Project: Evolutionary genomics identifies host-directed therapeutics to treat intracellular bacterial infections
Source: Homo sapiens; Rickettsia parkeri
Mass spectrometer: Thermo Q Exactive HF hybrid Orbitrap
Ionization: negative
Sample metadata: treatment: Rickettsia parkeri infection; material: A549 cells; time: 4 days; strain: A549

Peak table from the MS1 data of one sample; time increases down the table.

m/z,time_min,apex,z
1028.851,11.87,5.0e5,1
403.307,11.88,3.6e5,1
675.391,11.88,2.3e5,-
633.344,11.90,2.1e5,1
586.328,11.91,2.3e5,-
374.273,11.91,2.7e5,-
421.203,11.93,2.3e5,-
637.505,11.93,2.2e5,-
223.984,11.93,4.9e5,-
609.558,11.93,3.0e5,-
383.143,11.93,1.9e5,-
1054.866,11.94,3.9e5,-
1081.884,11.94,2.4e5,-
307.078,11.94,2.1e5,-
407.187,11.95,5.2e5,-
1080.882,11.96,3.8e5,-
581.527,11.96,2.5e5,-
1106.896,11.96,2.2e5,-
1016.851,11.96,1.8e5,1
1003.808,11.98,5.7e5,-
369.127,11.98,2.5e5,-
1001.808,11.98,1.6e6,-
367.244,11.98,1.5e6,-
393.295,11.98,6.8e5,-
369.241,11.98,5.5e5,-
465.326,11.98,3.6e5,1
977.764,11.98,2.7e5,1
1091.856,11.98,2.5e5,-
607.459,11.98,1.8e5,-
1005.784,11.98,1.8e5,-
449.313,11.99,1.6e6,-
806.628,11.99,2.5e5,-
595.543,12.00,5.5e5,-
615.540,12.00,4.1e5,-
987.792,12.00,3.7e5,1
379.269,12.00,3.6e5,-
831.658,12.00,2.4e5,-
394.288,12.00,2.4e5,-
651.606,12.00,2.4e5,-
936.731,12.00,1.8e5,-
394.263,12.01,9.5e5,-
820.643,12.01,7.6e5,-
1092.859,12.01,2.9e5,-
977.833,12.01,2.8e5,-
1002.810,12.01,1.2e6,-
381.374,12.01,4.7e5,-
389.291,12.01,4.4e5,1
805.625,12.01,4.2e5,-
577.415,12.01,3.1e5,-
363.252,12.01,2.9e5,-
942.786,12.01,2.8e5,1
1030.868,12.02,1.7e6,1
254.221,12.02,7.6e5,-
1057.883,12.02,6.7e5,-
1003.852,12.02,3.3e5,-
418.326,12.02,2.2e5,-
366.271,12.02,2.1e5,-
396.393,12.02,1.8e5,-
891.680,12.03,1.0e6,-
1004.855,12.03,8.2e5,1
1029.863,12.03,3.4e5,-
351.252,12.03,3.2e5,-
624.577,12.03,2.7e5,-
493.359,12.03,2.7e5,-
763.578,12.03,2.3e5,-
1013.878,12.03,1.8e5,-
527.448,12.04,3.6e5,-
978.836,12.04,2.0e5,1
341.223,12.04,2.0e5,-
1056.880,12.04,1.1e6,-
777.594,12.04,6.2e5,1
619.463,12.04,4.1e5,1
423.421,12.04,2.0e5,-
894.685,12.04,1.8e5,-
507.375,12.05,8.0e5,-
705.554,12.05,4.3e5,-
368.243,12.05,4.1e5,-
405.304,12.05,3.2e5,1
395.265,12.05,2.4e5,-
616.543,12.05,2.3e5,-
1180.864,12.05,1.8e5,1
819.641,12.06,1.2e6,-
393.172,12.06,5.3e5,-
759.619,12.06,2.7e5,-
832.661,12.06,1.9e5,-
1082.898,12.06,4.3e5,1
301.794,12.06,2.8e5,-
439.307,12.07,3.1e5,1
1108.913,12.08,2.9e5,1
822.613,12.08,2.3e5,-
779.596,12.08,1.9e5,-
892.683,12.09,7.4e5,1
821.644,12.09,3.8e5,-
941.782,12.09,3.3e5,-
1222.911,12.09,3.1e5,-
508.376,12.09,2.7e5,-
1018.867,12.09,2.2e5,1
1044.880,12.09,2.1e5,1
519.406,12.09,7.3e5,1
445.354,12.09,3.9e5,-
